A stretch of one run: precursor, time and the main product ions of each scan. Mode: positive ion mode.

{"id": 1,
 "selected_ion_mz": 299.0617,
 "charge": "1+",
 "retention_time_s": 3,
 "Mz": [299.0612, 287.0063, 285.0302, 285.0068, 284.0309, 282.0114, 269.9754, 268.9762, 267.9979, 266.9872, 222.0657, 174.8422, 91.0577, 73.0473],
 "abundance": [16, 17, 37, 21, 100, 18, 30, 84, 30, 20, 33, 14, 35, 23]}

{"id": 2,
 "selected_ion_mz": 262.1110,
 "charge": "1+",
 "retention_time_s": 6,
 "Mz": [240.0954, 239.0950, 239.0671, 221.0842, 213.1763, 91.0579, 73.0474],
 "abundance": [16, 100, 3, 8, 3, 59, 51]}

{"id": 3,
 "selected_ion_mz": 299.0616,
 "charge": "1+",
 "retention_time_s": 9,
 "Mz": [299.0575, 295.0038, 287.0060, 286.0106, 285.0283, 285.0033, 284.0307, 278.8466, 269.9772, 268.9779, 267.9975, 230.8515, 226.0423, 225.0428, 218.0611, 218.0355, 91.0579, 73.0473],
 "abundance": [14, 12, 14, 13, 52, 15, 100, 11, 16, 49, 26, 11, 20, 16, 42, 25, 29, 25]}

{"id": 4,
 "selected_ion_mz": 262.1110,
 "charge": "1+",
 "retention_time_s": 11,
 "Mz": [247.2043, 240.0964, 239.0950, 239.0672, 225.2397, 221.0850, 218.8079, 114.0731, 91.0579, 73.0474, 58.0671],
 "abundance": [3, 25, 100, 4, 3, 12, 11, 3, 59, 58, 2]}

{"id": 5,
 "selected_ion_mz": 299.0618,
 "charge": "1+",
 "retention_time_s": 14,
 "Mz": [299.0607, 286.0091, 285.0615, 285.0277, 285.0040, 284.0303, 282.0517, 279.7969, 269.9779, 268.9781, 267.9986, 266.9878, 266.0180, 195.0429, 126.8336, 91.0577, 73.0474],
 "abundance": [28, 12, 9, 41, 9, 100, 18, 9, 25, 40, 43, 19, 12, 9, 9, 38, 35]}

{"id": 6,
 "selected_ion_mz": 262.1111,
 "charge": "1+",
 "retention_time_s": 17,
 "Mz": [240.0953, 239.1155, 239.0949, 221.0848, 111.9880, 91.0578, 73.0475, 50.9287],
 "abundance": [18, 2, 100, 14, 3, 55, 50, 2]}

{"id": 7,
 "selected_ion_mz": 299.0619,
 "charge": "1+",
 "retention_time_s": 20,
 "Mz": [299.0619, 292.8900, 284.0294, 283.0309, 281.0516, 266.9979, 257.0299, 244.8853, 234.9016, 216.8926, 74.0971, 73.0470, 66.9431, 64.9921],
 "abundance": [100, 11, 10, 22, 10, 10, 8, 18, 6, 7, 14, 6, 7, 7]}

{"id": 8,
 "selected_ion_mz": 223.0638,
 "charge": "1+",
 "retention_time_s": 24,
 "Mz": [223.0638, 209.0118, 207.0323, 200.9715, 195.9074, 194.9426, 192.9643, 190.9850, 177.9563, 177.1267, 174.9523, 156.9831, 155.9747, 116.9657, 91.0575, 74.0971, 73.0473, 57.0707],
 "abundance": [100, 59, 35, 28, 39, 19, 95, 42, 38, 20, 21, 20, 54, 23, 60, 25, 57, 21]}

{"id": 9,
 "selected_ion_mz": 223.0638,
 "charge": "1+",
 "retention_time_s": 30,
 "Mz": [223.0630, 219.0158, 209.0114, 207.0325, 200.9723, 192.9643, 190.9851, 190.9679, 177.9560, 177.1272, 176.9689, 174.9534, 155.9742, 151.8138, 136.1431, 91.0576, 73.0471, 60.0817],
 "abundance": [100, 17, 36, 29, 29, 96, 39, 18, 32, 24, 19, 14, 48, 15, 13, 49, 40, 15]}

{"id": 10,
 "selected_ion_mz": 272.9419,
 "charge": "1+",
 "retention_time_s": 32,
 "Mz": [255.1143, 249.9250, 249.8804, 248.8833, 222.9383, 221.9306, 207.0559, 204.9283, 203.1040, 187.0742, 186.0779, 170.0616, 169.0585, 168.0675, 160.0630, 90.9772, 82.0267, 68.0501],
 "abundance": [45, 20, 12, 9, 26, 46, 16, 16, 12, 31, 50, 21, 35, 16, 9, 100, 11, 48]}

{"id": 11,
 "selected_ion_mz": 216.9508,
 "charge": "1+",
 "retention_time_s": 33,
 "Mz": [212.9516, 194.9427, 192.9784, 192.9474, 184.9563, 176.9327, 172.0587, 171.0557, 166.9460, 158.0291, 157.9900, 157.0258, 115.9796, 98.0605, 90.9771, 84.9604, 80.9484, 55.9350],
 "abundance": [38, 100, 8, 5, 18, 8, 7, 45, 31, 6, 7, 39, 5, 14, 14, 19, 27, 5]}

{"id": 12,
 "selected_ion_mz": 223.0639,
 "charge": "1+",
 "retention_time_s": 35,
 "Mz": [223.0631, 209.0115, 207.0327, 199.9850, 194.9442, 192.9647, 191.9007, 190.9849, 177.9559, 174.9545, 172.9743, 158.9757, 156.9827, 155.9749, 91.0579, 73.0475, 55.9352],
 "abundance": [100, 32, 25, 17, 11, 74, 11, 30, 25, 20, 15, 14, 16, 45, 35, 35, 12]}

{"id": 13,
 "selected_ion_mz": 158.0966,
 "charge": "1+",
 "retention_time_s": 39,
 "Mz": [158.0965, 125.0107, 120.0018, 117.0032, 116.0055, 108.9956, 107.9984, 107.0003, 97.9949, 95.0092, 86.0041, 81.0176, 79.0218, 76.9988, 61.0113],
 "abundance": [24, 5, 3, 10, 100, 2, 4, 42, 4, 2, 9, 3, 54, 4, 10]}

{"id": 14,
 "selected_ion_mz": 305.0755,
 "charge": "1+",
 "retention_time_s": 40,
 "Mz": [305.0747, 246.9383, 229.0117, 220.0221, 218.0434, 202.9954, 201.0167, 190.9958, 177.0170, 176.0328, 175.0011, 173.0223, 159.0062, 156.9910, 132.9908, 64.0149, 62.0191, 61.0115],
 "abundance": [36, 25, 52, 37, 48, 32, 36, 31, 100, 45, 74, 24, 95, 22, 28, 28, 31, 16]}

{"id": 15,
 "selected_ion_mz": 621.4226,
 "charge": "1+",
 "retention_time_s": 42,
 "Mz": [185.1590, 184.1656, 183.1622, 147.1858, 75.1002, 74.0970],
 "abundance": [15, 7, 55, 10, 4, 100]}

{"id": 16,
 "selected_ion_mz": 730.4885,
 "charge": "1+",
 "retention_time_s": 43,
 "Mz": [435.1505, 243.1738, 221.8021, 191.9362, 185.1583, 184.1658, 183.1623, 147.1856, 121.0942, 115.9648, 75.1003, 74.0970, 64.9721],
 "abundance": [4, 15, 8, 5, 8, 6, 66, 13, 4, 4, 4, 100, 4]}

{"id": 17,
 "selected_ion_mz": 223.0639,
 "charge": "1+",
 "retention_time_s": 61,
 "Mz": [223.0627, 200.9725, 192.9644, 190.9863, 178.9465, 174.9538, 168.9618, 155.9745, 150.9514, 134.9559, 118.9249, 91.0577, 90.9481, 72.9377, 71.9299, 62.0191, 61.0114, 55.9351],
 "abundance": [17, 7, 29, 14, 6, 7, 9, 11, 14, 7, 8, 10, 13, 7, 12, 100, 15, 9]}

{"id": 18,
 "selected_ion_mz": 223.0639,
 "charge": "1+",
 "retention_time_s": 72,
 "Mz": [223.0633, 219.0173, 200.9715, 199.9851, 192.9645, 190.9854, 177.9569, 176.9695, 174.9536, 172.9743, 158.9762, 155.9750, 150.9511, 91.0578, 73.0474, 71.9298, 62.0192, 55.9352],
 "abundance": [43, 11, 11, 11, 60, 34, 12, 12, 15, 15, 12, 19, 15, 20, 14, 21, 100, 13]}

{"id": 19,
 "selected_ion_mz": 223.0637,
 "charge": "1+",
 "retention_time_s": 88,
 "Mz": [223.0635, 220.0263, 219.0161, 216.8912, 209.0112, 207.0327, 200.9720, 199.9847, 192.9643, 190.9852, 177.9564, 176.9686, 174.9539, 172.9741, 155.9739, 91.0577, 73.0473, 62.0191],
 "abundance": [47, 28, 20, 14, 12, 16, 27, 26, 100, 44, 19, 17, 34, 18, 41, 26, 13, 57]}

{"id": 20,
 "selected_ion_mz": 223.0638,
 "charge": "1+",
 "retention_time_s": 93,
 "Mz": [223.0634, 219.0158, 207.0321, 200.9722, 199.9859, 196.9044, 192.9644, 190.9849, 177.9569, 176.9684, 174.9535, 172.9754, 163.0757, 158.9762, 155.9749, 91.0578, 73.0474, 62.0192],
 "abundance": [30, 12, 13, 24, 23, 12, 100, 43, 16, 14, 30, 25, 12, 12, 32, 19, 12, 52]}

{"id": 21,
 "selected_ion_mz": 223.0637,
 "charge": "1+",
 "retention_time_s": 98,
 "Mz": [223.0637, 219.0158, 209.0104, 207.0334, 200.9727, 192.9642, 191.9690, 190.9847, 190.9680, 177.9557, 176.9691, 174.9542, 172.9751, 155.9750, 91.0575, 73.0476, 62.0192, 55.9351],
 "abundance": [29, 16, 10, 10, 17, 100, 12, 52, 12, 15, 17, 24, 23, 20, 11, 11, 26, 11]}

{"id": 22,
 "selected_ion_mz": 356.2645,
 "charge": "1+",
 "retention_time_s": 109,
 "Mz": [303.3257, 286.0089, 285.0102, 130.8300, 91.0579, 89.9198, 74.0971, 73.0475, 57.0704],
 "abundance": [5, 3, 4, 3, 12, 3, 100, 7, 5]}

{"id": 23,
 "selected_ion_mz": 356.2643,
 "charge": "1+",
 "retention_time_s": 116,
 "Mz": [308.9013, 303.3431, 285.0112, 225.8912, 217.9300, 163.8256, 108.0813, 104.9749, 91.0580, 74.0970, 73.0475],
 "abundance": [5, 6, 7, 4, 18, 4, 3, 5, 17, 100, 12]}

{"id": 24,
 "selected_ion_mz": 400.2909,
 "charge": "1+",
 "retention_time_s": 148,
 "Mz": [396.8988, 356.7249, 319.1357, 303.3394, 147.8326, 119.9677, 89.0601, 74.0970, 71.0863, 57.0706, 57.0558],
 "abundance": [4, 5, 5, 8, 4, 4, 4, 100, 7, 9, 4]}

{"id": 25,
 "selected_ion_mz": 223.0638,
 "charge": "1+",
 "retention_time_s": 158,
 "Mz": [223.0638, 217.2549, 217.2292, 209.0121, 200.9722, 199.9837, 192.9648, 191.9682, 190.9855, 177.9569, 176.9678, 174.9539, 172.9748, 158.9772, 155.9751, 144.9976, 91.0577, 73.0476],
 "abundance": [32, 47, 20, 16, 28, 19, 100, 18, 61, 23, 16, 19, 21, 18, 39, 21, 14, 13]}

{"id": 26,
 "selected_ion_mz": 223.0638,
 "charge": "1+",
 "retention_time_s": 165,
 "Mz": [223.0641, 216.8910, 201.0233, 200.9720, 192.9639, 190.9855, 177.9563, 177.1266, 174.9542, 172.9750, 158.9765, 156.9821, 155.9745, 144.9971, 102.9483, 91.0581, 73.0474, 62.0192],
 "abundance": [30, 22, 19, 31, 100, 49, 39, 14, 23, 23, 23, 17, 59, 31, 14, 18, 23, 22]}

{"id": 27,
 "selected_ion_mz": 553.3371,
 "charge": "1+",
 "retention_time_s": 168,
 "Mz": [527.7721, 400.2905, 327.2002, 230.0061, 143.9341, 74.0970],
 "abundance": [6, 13, 9, 6, 5, 100]}

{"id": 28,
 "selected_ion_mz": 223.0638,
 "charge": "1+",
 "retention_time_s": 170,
 "Mz": [223.0632, 219.0178, 218.2780, 218.2532, 201.0237, 200.9726, 192.9643, 190.9848, 177.9567, 176.9821, 174.9537, 172.9746, 158.9756, 156.9827, 155.9745, 144.9980, 91.0578, 62.0193],
 "abundance": [29, 28, 30, 29, 32, 45, 100, 50, 51, 24, 35, 19, 22, 24, 83, 29, 30, 21]}

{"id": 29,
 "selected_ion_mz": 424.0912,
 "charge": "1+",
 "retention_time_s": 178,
 "Mz": [424.0908, 378.1026, 329.0514, 303.3425, 302.0880, 274.0125, 204.0045, 203.0205, 202.9989, 201.9912, 196.0540, 195.0506, 195.0304, 187.9755, 170.0197, 158.0184, 143.0079, 62.9824],
 "abundance": [83, 19, 6, 3, 3, 6, 9, 4, 100, 4, 4, 91, 4, 87, 4, 3, 17, 27]}

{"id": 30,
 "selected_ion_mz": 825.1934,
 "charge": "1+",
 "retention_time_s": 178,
 "Mz": [553.4966, 425.0946, 424.0916, 378.1034, 303.3548, 303.3184, 268.7729, 204.0072, 202.9988, 195.0506, 187.9757, 62.9823],
 "abundance": [4, 15, 100, 6, 4, 10, 4, 6, 32, 39, 16, 12]}

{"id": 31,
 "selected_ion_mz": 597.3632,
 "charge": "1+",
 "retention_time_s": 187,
 "Mz": [444.3164, 426.3009, 371.2273, 303.7938, 303.3432, 303.3105, 218.1207, 89.0601, 75.1002, 74.0970, 57.0708],
 "abundance": [13, 4, 11, 3, 3, 4, 16, 4, 3, 100, 4]}

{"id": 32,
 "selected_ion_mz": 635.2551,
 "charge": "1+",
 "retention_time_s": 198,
 "Mz": [573.5681, 341.1170, 340.1129, 340.0661, 337.1428, 303.3414, 231.0432, 230.0400, 230.0141, 216.9415, 212.0295, 186.0502, 133.1678],
 "abundance": [3, 8, 91, 6, 3, 4, 4, 100, 6, 19, 50, 53, 3]}

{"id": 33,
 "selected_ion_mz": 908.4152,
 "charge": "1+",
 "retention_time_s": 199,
 "Mz": [359.1550, 336.1393, 319.1348, 318.1311, 318.0874, 274.1405, 208.0582],
 "abundance": [4, 8, 12, 100, 3, 12, 9]}

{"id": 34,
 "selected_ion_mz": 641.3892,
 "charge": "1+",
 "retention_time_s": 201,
 "Mz": [489.3463, 488.3425, 415.2555, 133.0857, 89.0602, 74.0970, 57.0705],
 "abundance": [2, 11, 12, 6, 5, 100, 6]}

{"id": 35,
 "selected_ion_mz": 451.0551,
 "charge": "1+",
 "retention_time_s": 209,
 "Mz": [416.0396, 402.0582, 394.2138, 393.2101, 393.1608, 385.0525, 384.0481, 366.0384, 354.0557, 350.0601, 336.0464, 324.0485, 301.0304, 298.9949, 296.9772, 289.0312, 250.9956, 224.0666],
 "abundance": [28, 40, 13, 100, 11, 13, 48, 10, 24, 14, 11, 11, 19, 10, 11, 10, 14, 14]}

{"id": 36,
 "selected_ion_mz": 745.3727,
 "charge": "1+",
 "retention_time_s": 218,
 "Mz": [356.2047, 355.2013, 224.1282, 212.1281, 145.0844, 144.0809],
 "abundance": [15, 100, 3, 17, 2, 32]}

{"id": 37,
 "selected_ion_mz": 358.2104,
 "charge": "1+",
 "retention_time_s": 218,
 "Mz": [358.2101, 328.1812, 296.1556, 226.1338, 225.1314, 215.1353, 214.1336, 213.1315, 212.1282, 196.1241, 195.1217, 146.0878, 145.0843, 144.0809, 135.0997],
 "abundance": [21, 2, 2, 6, 6, 3, 34, 33, 14, 2, 3, 39, 100, 97, 2]}

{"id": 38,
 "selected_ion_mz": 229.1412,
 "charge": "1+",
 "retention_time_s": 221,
 "Mz": [229.1412, 206.9643, 204.9656, 181.9506, 171.0551, 113.9643, 111.0438, 72.9378, 60.0451, 57.0707, 55.9352],
 "abundance": [100, 8, 10, 5, 19, 5, 4, 5, 6, 4, 8]}

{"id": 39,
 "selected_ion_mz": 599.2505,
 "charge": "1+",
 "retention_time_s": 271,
 "Mz": [599.2503, 556.2302, 555.2214, 497.1969, 467.1846, 466.1762, 459.9515, 456.4220, 406.1565, 378.1548, 332.1525, 331.1455, 317.1292, 305.1294, 303.3456, 303.3051, 273.1391, 261.1394],
 "abundance": [100, 5, 16, 5, 6, 20, 3, 3, 6, 4, 11, 6, 4, 8, 5, 6, 5, 8]}

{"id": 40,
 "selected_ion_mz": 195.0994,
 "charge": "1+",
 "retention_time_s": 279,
 "Mz": [195.1022, 190.9857, 172.9923, 171.0136, 170.9738, 153.9978, 149.9614, 149.0599, 144.9974, 141.9703, 136.0478, 135.0442, 131.9515, 130.9819, 116.9663, 89.0602, 80.9456, 58.0658],
 "abundance": [8, 6, 50, 19, 11, 7, 7, 7, 18, 11, 6, 100, 7, 31, 19, 15, 13, 29]}

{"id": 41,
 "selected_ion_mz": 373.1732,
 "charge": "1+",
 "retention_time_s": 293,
 "Mz": [373.1736, 350.1568, 333.1503, 332.1467, 303.3311, 282.0274, 281.0317, 280.0294, 262.0186, 248.0033, 234.0242, 222.0248, 216.8274],
 "abundance": [5, 8, 18, 100, 3, 2, 4, 21, 9, 8, 8, 7, 8]}

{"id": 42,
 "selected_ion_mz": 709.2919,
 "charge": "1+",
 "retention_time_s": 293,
 "Mz": [400.1327, 354.1291, 350.1569, 333.1498, 332.1467, 245.0591, 244.0557, 212.0294, 90.9771, 62.9824],
 "abundance": [3, 6, 3, 6, 49, 7, 92, 17, 100, 14]}

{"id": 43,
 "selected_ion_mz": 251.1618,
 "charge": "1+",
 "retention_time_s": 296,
 "Mz": [251.1617, 226.9540, 218.9303, 218.2293, 208.9429, 203.9384, 109.0657, 101.0968, 85.0722, 81.0703, 59.0498],
 "abundance": [100, 9, 4, 13, 3, 9, 5, 3, 3, 6, 9]}

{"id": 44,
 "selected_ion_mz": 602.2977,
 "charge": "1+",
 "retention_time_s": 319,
 "Mz": [374.1505, 295.1262, 294.1239, 279.0994, 278.0979, 277.0988, 265.0968, 251.1191, 249.1011, 249.0742, 241.9737, 235.0868, 208.0736, 74.0970, 56.9405],
 "abundance": [6, 14, 100, 12, 5, 9, 17, 11, 23, 4, 4, 6, 4, 5, 3]}

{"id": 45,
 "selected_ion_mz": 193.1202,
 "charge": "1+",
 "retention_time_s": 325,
 "Mz": [193.1203, 170.9970, 170.9731, 169.9743, 169.0350, 168.9780, 147.9100, 141.9806, 141.9702, 140.9823, 139.9834, 135.0443, 118.9634, 117.9665, 116.9664, 105.0703, 82.9337, 58.0659],
 "abundance": [95, 7, 8, 13, 9, 20, 4, 7, 11, 8, 4, 100, 8, 7, 5, 4, 5, 30]}

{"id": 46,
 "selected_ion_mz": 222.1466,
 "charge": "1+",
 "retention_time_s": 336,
 "Mz": [222.1463, 198.0239, 198.0021, 177.9557, 155.9744, 123.0804, 91.0578, 90.9770, 73.0474, 57.0707],
 "abundance": [100, 32, 23, 20, 26, 75, 89, 26, 69, 21]}

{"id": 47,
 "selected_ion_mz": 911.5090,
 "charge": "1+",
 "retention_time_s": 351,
 "Mz": [794.4224, 497.0512, 453.0612, 452.0552, 383.1110, 337.1080, 307.0940, 306.0857, 305.0792, 299.0913, 298.0854, 267.0646, 239.0697, 230.0526, 229.0497, 185.0601, 140.0683, 74.0970],
 "abundance": [5, 3, 3, 4, 7, 3, 3, 3, 4, 7, 3, 5, 6, 5, 25, 11, 100, 9]}

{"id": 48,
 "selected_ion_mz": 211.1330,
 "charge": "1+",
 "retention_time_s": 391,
 "Mz": [211.1308, 192.1020, 187.0078, 165.1273, 153.0910, 151.1116, 151.0388, 130.9820, 126.9555, 125.0963, 123.0806, 111.0444, 107.0858, 95.0859, 86.0971, 81.0702, 71.0497, 70.0656],
 "abundance": [77, 11, 14, 8, 74, 19, 11, 28, 7, 12, 100, 22, 7, 9, 11, 8, 20, 22]}

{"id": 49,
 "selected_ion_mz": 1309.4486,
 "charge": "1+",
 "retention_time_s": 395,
 "Mz": [638.2194, 637.2233, 636.2178, 428.0783, 426.0807, 385.0360, 384.0422, 383.0380, 355.0453, 303.0318, 302.0359, 301.0345, 299.0182, 292.1739, 291.1702, 209.1285, 207.0680, 181.1338],
 "abundance": [35, 19, 39, 22, 25, 50, 20, 75, 19, 64, 13, 85, 13, 18, 100, 21, 14, 29]}

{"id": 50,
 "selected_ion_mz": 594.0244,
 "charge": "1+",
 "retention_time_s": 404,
 "Mz": [594.0240, 566.0325, 538.0333, 537.0270, 394.0130, 383.9937, 366.0060, 362.0030, 361.0002, 359.9931, 355.9604, 343.9938, 342.9897, 341.9818, 324.9823, 313.9864, 66.0053, 66.0009],
 "abundance": [100, 1, 1, 1, 3, 1, 1, 1, 10, 2, 1, 1, 11, 3, 1, 1, 1, 4]}

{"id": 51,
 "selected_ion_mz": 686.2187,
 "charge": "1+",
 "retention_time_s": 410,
 "Mz": [636.7693, 346.4209, 319.0251, 318.0323, 317.0284, 315.1831, 315.0123, 299.0182, 257.9917, 238.1094, 237.1008, 221.1059, 220.1009, 74.0970, 60.0490],
 "abundance": [4, 4, 10, 7, 100, 4, 10, 34, 11, 14, 4, 7, 6, 6, 4]}

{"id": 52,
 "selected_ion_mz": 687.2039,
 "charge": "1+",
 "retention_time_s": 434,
 "Mz": [687.2026, 523.1269, 522.1251, 478.1313, 434.1494, 388.0772, 354.0876, 322.1164, 309.1041, 308.1000, 303.3203, 208.0269, 175.0479, 173.0494, 162.0393, 134.9963, 74.0973],
 "abundance": [100, 5, 60, 8, 6, 21, 7, 48, 7, 58, 6, 12, 33, 6, 7, 5, 7]}

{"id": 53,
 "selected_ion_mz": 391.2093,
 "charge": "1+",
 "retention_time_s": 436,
 "Mz": [391.2082, 303.3401, 90.9771, 74.0971],
 "abundance": [100, 9, 6, 24]}

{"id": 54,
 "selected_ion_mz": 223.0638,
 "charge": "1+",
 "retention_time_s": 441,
 "Mz": [223.0637, 210.0143, 209.0120, 208.0338, 207.0320, 201.0227, 200.9726, 177.9569, 158.9774, 156.9833, 155.9749, 144.9975, 123.0813, 121.1019, 102.9486, 91.0580, 74.0971, 73.0475],
 "abundance": [100, 6, 51, 7, 35, 5, 22, 20, 5, 7, 35, 9, 5, 4, 5, 23, 5, 26]}

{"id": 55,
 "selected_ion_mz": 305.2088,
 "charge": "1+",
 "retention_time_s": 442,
 "Mz": [305.2085, 303.3489, 303.3146, 301.0525, 283.0416, 280.8688, 227.8957, 226.8938, 208.8837, 180.8887, 121.9387, 114.9327, 113.0591, 90.9770, 74.0969],
 "abundance": [100, 2, 4, 4, 3, 3, 2, 24, 10, 4, 2, 2, 2, 4, 3]}

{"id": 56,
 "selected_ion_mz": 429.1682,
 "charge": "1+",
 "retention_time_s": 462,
 "Mz": [429.1740, 355.0767, 303.3375, 233.9880, 217.0088, 92.9206, 90.9773, 75.1004, 74.0970, 69.0338, 58.0656, 57.0706, 52.0303],
 "abundance": [4, 5, 5, 4, 7, 4, 5, 7, 100, 5, 3, 12, 3]}

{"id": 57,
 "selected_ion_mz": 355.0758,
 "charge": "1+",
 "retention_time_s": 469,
 "Mz": [355.0740, 340.0419, 339.0404, 324.0158, 323.0469, 294.0431, 287.0493, 286.0551, 218.8682, 218.0111, 217.0076, 216.0141, 215.0095, 166.0582, 165.0547, 74.0971, 70.0375, 69.0341],
 "abundance": [15, 7, 34, 25, 8, 5, 37, 15, 5, 6, 59, 16, 12, 25, 81, 11, 13, 100]}

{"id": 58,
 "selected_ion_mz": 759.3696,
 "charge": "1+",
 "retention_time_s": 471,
 "Mz": [759.3696, 729.3535, 613.2946, 602.2927, 571.3253, 566.2977, 565.2987, 459.2462, 458.2410, 406.2141, 405.2105, 396.1934, 395.1918, 308.1581, 303.3249, 248.1376, 233.0893, 217.7514],
 "abundance": [100, 8, 10, 9, 6, 6, 12, 8, 22, 9, 49, 5, 12, 5, 8, 7, 6, 20]}

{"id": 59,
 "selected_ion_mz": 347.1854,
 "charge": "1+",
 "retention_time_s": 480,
 "Mz": [347.1820, 329.1743, 316.1616, 315.1587, 301.1799, 269.1542, 227.0402, 220.7991, 220.1070, 219.1014, 213.0908, 199.0761, 188.0786, 187.0755, 186.1044, 171.0809, 74.0971, 59.0886],
 "abundance": [60, 12, 19, 100, 9, 17, 7, 16, 7, 69, 9, 7, 9, 93, 17, 8, 15, 6]}

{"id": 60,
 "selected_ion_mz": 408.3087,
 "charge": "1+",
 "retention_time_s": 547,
 "Mz": [408.3089, 208.0729, 207.0659, 90.9769, 90.8853, 74.0971, 69.0787],
 "abundance": [100, 17, 11, 5, 3, 13, 3]}

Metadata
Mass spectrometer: Q Exactive HF
Preparation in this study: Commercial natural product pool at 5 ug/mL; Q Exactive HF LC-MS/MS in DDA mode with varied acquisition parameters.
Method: DDA, isolation window setting 3
Dose: 5 ug/mL
Material: commercial natural products pool
Study: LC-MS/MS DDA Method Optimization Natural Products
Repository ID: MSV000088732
